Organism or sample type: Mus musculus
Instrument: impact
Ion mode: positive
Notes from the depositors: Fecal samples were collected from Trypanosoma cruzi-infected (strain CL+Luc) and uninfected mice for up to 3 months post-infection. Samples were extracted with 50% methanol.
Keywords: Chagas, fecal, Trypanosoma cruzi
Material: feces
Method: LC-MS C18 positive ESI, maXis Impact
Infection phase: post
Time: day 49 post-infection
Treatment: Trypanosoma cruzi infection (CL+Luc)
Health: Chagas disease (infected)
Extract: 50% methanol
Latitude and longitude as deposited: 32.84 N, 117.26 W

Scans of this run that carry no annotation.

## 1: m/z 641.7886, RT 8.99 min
#ProductMz,Abundance
99.088,27
117.097,64
133.092,31
157.129,17
166.097,24
175.139,58
177.118,25
233.179,25
313.199,21
331.211,29
389.252,46
404.241,17
433.269,31
437.240,38
447.294,73
462.283,27
491.308,24
495.276,29
505.337,48
553.325,23
563.375,26
578.370,19
611.366,23
615.742,37
621.423,28
639.413,100
639.749,66
640.085,58

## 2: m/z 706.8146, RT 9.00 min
#ProductMz,Abundance
87.051,51
89.067,32
99.087,47
115.082,32
117.097,100
133.092,83
144.084,22
175.139,64
177.118,28
233.181,23
349.187,21
389.255,22
407.228,19
447.297,23
463.292,19
505.331,22
609.383,20
639.394,19
648.772,27
649.104,27
653.413,20
670.462,31
670.959,20
683.418,18
697.433,24
703.465,28
703.798,32
704.461,19

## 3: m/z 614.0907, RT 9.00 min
#ProductMz,Abundance
89.066,17
99.088,16
115.082,24
117.098,40
118.102,12
133.093,27
175.139,45
177.117,21
186.131,12
233.183,14
313.200,19
331.214,23
349.185,22
355.072,12
389.254,40
447.294,45
448.296,12
505.337,25
523.308,14
563.366,22
564.379,12
581.353,21
595.366,12
610.725,22
611.073,25
611.391,100
611.892,70
612.398,21

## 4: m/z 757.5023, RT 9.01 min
#ProductMz,Abundance
87.051,1
99.087,3
115.081,2
117.061,3
117.097,9
157.110,2
175.103,1
175.139,6
186.127,2
215.148,1
233.179,3
255.163,1
291.217,2
313.201,3
371.245,2
389.220,2
389.252,4
447.292,5
505.304,3
505.335,4
563.341,3
621.380,2
679.430,3
728.475,1
728.511,1
728.995,1
737.478,2
757.503,100

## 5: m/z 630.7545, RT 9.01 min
#ProductMz,Abundance
117.099,21
133.092,8
175.139,10
223.068,20
225.049,10
233.180,6
285.012,19
299.064,17
300.066,8
313.203,9
331.214,7
355.073,45
356.071,15
359.029,9
371.103,9
382.230,7
389.255,18
393.212,11
447.294,18
469.293,10
505.339,12
509.294,7
563.375,12
567.334,6
621.416,10
625.378,8
628.388,6
630.752,100

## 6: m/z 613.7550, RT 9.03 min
#ProductMz,Abundance
99.088,33
115.082,25
117.098,93
133.091,38
144.082,21
175.138,47
177.117,21
233.182,19
313.203,26
331.210,28
349.186,48
371.242,20
389.250,80
407.228,24
418.249,21
433.277,21
447.293,86
448.292,19
476.297,35
505.333,62
523.314,29
534.342,23
563.375,55
581.354,33
610.396,31
610.739,29
611.390,100
611.893,52

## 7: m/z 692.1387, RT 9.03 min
#ProductMz,Abundance
87.051,27
89.066,30
99.086,35
115.081,37
117.098,100
133.092,58
157.129,40
166.097,33
175.138,67
177.117,38
233.180,32
331.207,28
389.257,36
391.233,22
393.213,25
447.294,43
463.288,22
505.334,41
521.339,21
551.339,26
563.374,39
579.369,21
623.401,32
634.093,21
679.453,24
688.787,54
689.115,45
689.451,46

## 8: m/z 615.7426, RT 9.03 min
#ProductMz,Abundance
89.067,3
99.087,4
117.097,12
133.091,4
157.108,3
157.130,2
175.138,8
177.116,3
313.207,3
331.213,6
349.183,7
360.222,3
371.241,3
389.251,10
407.227,5
447.291,13
476.300,3
476.799,3
505.334,13
523.309,3
534.345,2
545.369,3
563.374,10
581.353,4
592.378,3
612.396,3
613.393,3
615.742,100

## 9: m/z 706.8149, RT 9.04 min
#ProductMz,Abundance
87.052,42
89.067,36
99.087,52
115.083,31
117.097,100
133.093,48
157.129,32
175.137,49
177.118,58
184.076,28
233.179,49
371.250,24
389.252,24
419.260,25
447.289,48
463.287,27
505.335,40
563.374,33
621.418,29
627.356,23
648.772,38
649.103,71
649.774,27
670.454,43
681.438,28
703.116,26
703.458,41
704.120,24

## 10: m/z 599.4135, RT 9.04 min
#ProductMz,Abundance
87.052,24
89.067,26
115.081,35
117.097,100
133.093,37
157.109,24
157.128,28
175.136,60
177.117,37
186.128,25
233.180,33
305.163,25
313.200,46
331.211,49
371.246,37
389.255,82
447.292,82
448.298,25
454.287,35
505.336,76
506.339,27
537.325,29
541.345,26
561.373,26
563.379,55
595.365,34
596.060,35
596.390,61

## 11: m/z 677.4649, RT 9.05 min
#ProductMz,Abundance
87.052,27
89.067,47
99.088,44
115.083,31
117.097,100
133.093,74
157.129,39
175.138,79
177.118,52
233.179,38
391.232,28
405.247,28
407.229,28
435.258,33
447.283,26
463.294,33
493.301,30
505.331,37
507.316,29
609.386,34
623.403,40
637.416,29
667.423,40
674.109,65
674.441,88
674.777,58
675.111,31
675.448,26

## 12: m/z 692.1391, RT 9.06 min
#ProductMz,Abundance
87.050,23
89.067,21
99.087,48
115.081,42
117.098,100
133.093,55
144.083,26
157.130,27
175.138,84
177.117,45
233.180,48
377.220,25
389.252,37
447.296,31
463.286,22
477.298,25
505.339,40
549.355,19
563.380,34
593.383,21
621.417,24
637.418,22
651.425,23
679.462,38
688.446,22
688.781,59
689.116,59
689.451,23

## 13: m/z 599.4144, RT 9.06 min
#ProductMz,Abundance
89.068,21
117.098,100
133.093,39
157.110,25
175.139,62
255.163,20
305.161,39
313.199,38
363.200,38
371.246,27
389.254,99
396.245,22
421.241,31
425.269,27
447.295,95
454.288,25
479.282,22
487.329,21
503.318,21
505.338,77
506.338,21
537.331,24
541.351,20
563.380,34
564.383,26
595.368,45
596.054,36
596.391,47

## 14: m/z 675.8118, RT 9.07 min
#ProductMz,Abundance
89.067,39
99.088,34
103.044,21
117.097,58
133.092,76
144.084,27
157.126,27
175.138,49
177.117,29
233.179,26
389.245,22
391.231,23
393.218,22
405.249,28
447.287,22
463.291,22
505.331,26
521.330,32
579.371,24
593.386,22
623.402,25
637.412,30
640.409,21
653.412,23
667.425,22
673.437,25
673.763,35
674.105,100

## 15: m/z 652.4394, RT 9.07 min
#ProductMz,Abundance
87.051,16
89.068,12
99.087,10
115.083,20
117.098,22
133.093,14
157.127,8
175.139,15
233.180,16
313.200,8
371.238,10
389.223,12
389.255,18
447.261,12
447.297,12
505.311,10
505.338,14
563.345,8
563.377,11
630.083,10
630.419,11
639.359,10
649.077,19
649.427,98
649.762,100
650.097,53
650.430,37
650.733,8

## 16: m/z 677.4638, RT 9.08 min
#ProductMz,Abundance
87.052,26
89.067,55
99.087,34
115.081,52
117.097,100
133.091,90
144.083,40
157.126,33
175.138,49
177.118,30
233.180,31
389.254,29
393.210,26
447.297,46
449.277,22
491.312,25
505.332,37
521.336,24
563.375,27
565.361,22
607.396,25
621.411,22
651.433,25
667.426,21
674.108,36
674.439,35
674.774,22
675.938,26

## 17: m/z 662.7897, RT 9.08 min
#ProductMz,Abundance
87.053,30
89.068,45
99.087,30
115.083,27
117.097,87
133.090,51
157.129,32
175.139,46
177.118,32
233.179,27
349.184,25
389.253,30
405.251,32
447.296,26
449.276,24
463.295,25
505.334,24
537.322,24
563.371,26
579.377,31
581.355,31
593.400,28
595.370,24
623.397,29
659.434,65
659.767,100
660.100,66
660.433,27

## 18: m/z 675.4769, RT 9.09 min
#ProductMz,Abundance
87.053,40
89.067,37
99.086,44
115.081,50
117.097,100
133.091,53
144.083,41
157.128,53
166.096,55
175.138,92
177.117,50
233.180,53
347.207,31
389.252,54
419.267,44
425.267,39
447.297,53
505.337,56
513.315,41
535.342,31
563.377,36
621.417,34
649.765,67
653.406,31
667.428,31
672.739,54
673.434,60
673.762,69

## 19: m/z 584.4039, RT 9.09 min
#ProductMz,Abundance
99.089,20
115.083,23
117.096,67
133.092,30
175.138,54
186.131,21
255.160,24
299.141,89
301.161,100
313.197,26
319.174,23
331.213,24
371.243,25
377.221,26
389.255,77
403.252,24
432.273,25
435.258,35
447.298,83
448.298,27
493.296,22
505.337,63
519.336,20
551.338,42
563.373,22
581.047,26
581.715,24
582.369,38

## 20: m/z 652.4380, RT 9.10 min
#ProductMz,Abundance
87.051,3
89.066,3
99.087,3
115.081,4
117.098,10
133.094,4
157.108,3
157.129,4
175.140,8
177.118,3
233.178,3
331.217,2
389.255,6
407.189,4
447.256,4
447.294,6
465.237,2
477.296,3
505.331,4
563.379,4
621.411,3
649.081,4
649.429,100
649.691,3
649.765,89
650.100,64
650.433,26
650.766,10

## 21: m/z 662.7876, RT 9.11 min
#ProductMz,Abundance
87.052,28
89.067,48
115.082,28
117.098,100
133.092,81
157.129,34
175.137,74
177.118,36
389.249,39
393.209,23
405.248,23
432.270,23
447.296,60
463.289,29
491.318,32
505.339,51
549.357,26
553.316,24
563.379,38
593.388,29
607.398,33
609.395,25
611.363,25
621.419,26
637.422,26
659.432,37
659.767,60
660.101,38

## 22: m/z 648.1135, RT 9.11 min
#ProductMz,Abundance
87.052,29
89.068,46
99.087,32
115.081,28
117.097,67
133.093,64
157.127,35
175.139,49
177.119,30
389.253,29
391.229,28
405.249,31
419.267,26
433.273,24
447.290,23
477.303,34
493.299,22
505.333,29
507.315,23
535.346,26
551.344,21
563.384,33
565.354,31
637.412,24
639.395,23
644.758,82
645.093,100
645.431,69

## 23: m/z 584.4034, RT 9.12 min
#ProductMz,Abundance
99.085,20
115.080,20
117.098,50
133.092,34
157.130,27
175.137,34
233.179,22
299.143,65
301.159,71
313.203,26
319.175,23
331.215,37
371.240,21
377.223,20
389.255,65
390.258,18
435.259,37
447.295,100
448.301,22
493.296,30
505.335,51
519.335,18
551.336,31
563.374,35
564.375,20
581.040,26
581.721,25
582.371,67

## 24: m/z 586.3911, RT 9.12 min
#ProductMz,Abundance
99.088,3
115.080,3
117.096,7
157.108,3
157.133,4
175.139,6
177.118,3
299.143,10
301.160,33
302.164,6
313.204,5
331.211,6
371.244,3
377.215,4
389.251,11
432.269,4
435.258,3
447.298,15
461.291,4
490.318,3
505.339,9
519.346,3
551.345,4
563.383,5
584.376,4
584.628,4
584.872,3
586.391,100

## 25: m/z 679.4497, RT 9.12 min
#ProductMz,Abundance
99.088,5
115.083,5
117.098,15
133.093,8
166.094,5
175.139,7
177.116,8
233.179,8
313.200,6
331.212,6
371.243,5
389.251,10
426.255,5
447.298,17
484.296,7
491.314,5
505.339,14
513.317,5
513.812,5
539.305,6
542.340,7
563.378,10
571.358,6
597.342,8
621.416,12
655.389,8
677.412,9
679.452,100

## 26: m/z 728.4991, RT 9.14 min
#ProductMz,Abundance
87.051,1
99.087,2
115.081,2
117.098,7
133.091,2
157.110,3
157.126,3
175.138,5
177.117,1
186.129,3
215.153,1
233.179,3
313.201,2
331.213,3
371.243,2
389.254,7
390.259,1
447.295,8
448.297,2
505.336,7
506.340,2
563.377,6
564.379,2
621.420,4
622.427,2
679.459,4
680.467,1
728.499,100

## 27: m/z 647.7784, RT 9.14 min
#ProductMz,Abundance
81.038,22
89.068,31
99.087,25
115.083,42
117.097,98
133.092,59
157.128,31
175.140,52
177.119,32
186.130,23
233.179,49
313.200,29
331.214,25
349.186,24
377.218,24
389.253,60
391.235,25
393.216,28
419.264,32
447.295,75
491.320,22
505.337,46
563.377,51
621.415,30
644.425,29
644.759,100
645.084,47
645.423,29

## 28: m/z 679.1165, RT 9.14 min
#ProductMz,Abundance
87.050,4
99.088,5
117.097,12
133.092,9
144.082,4
157.112,4
157.126,4
175.138,9
177.119,6
233.180,4
313.201,6
331.212,4
389.256,10
447.295,12
481.264,5
484.293,5
505.334,10
513.318,4
539.312,5
542.339,4
563.374,7
597.345,5
621.417,5
622.422,4
655.387,6
677.075,3
677.403,8
679.115,100

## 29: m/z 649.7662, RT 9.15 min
#ProductMz,Abundance
87.052,4
89.066,4
99.087,3
115.082,4
117.097,10
133.092,4
157.128,3
175.137,6
177.120,3
233.180,3
313.204,3
371.240,3
389.251,5
393.212,3
411.249,3
433.277,3
447.293,9
448.305,3
469.295,3
505.333,7
527.331,2
563.371,5
621.420,4
625.374,3
646.744,3
647.074,3
647.418,4
649.764,100

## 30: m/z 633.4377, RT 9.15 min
#ProductMz,Abundance
87.052,49
89.067,26
99.088,38
115.082,36
117.098,100
133.092,67
157.111,23
157.128,37
175.138,75
177.116,24
233.179,42
313.202,24
361.224,23
389.249,46
419.262,27
447.293,49
463.285,29
491.318,25
505.332,52
535.347,30
563.372,43
593.392,29
621.415,41
630.080,71
630.415,93
630.751,41
631.417,35
631.909,51
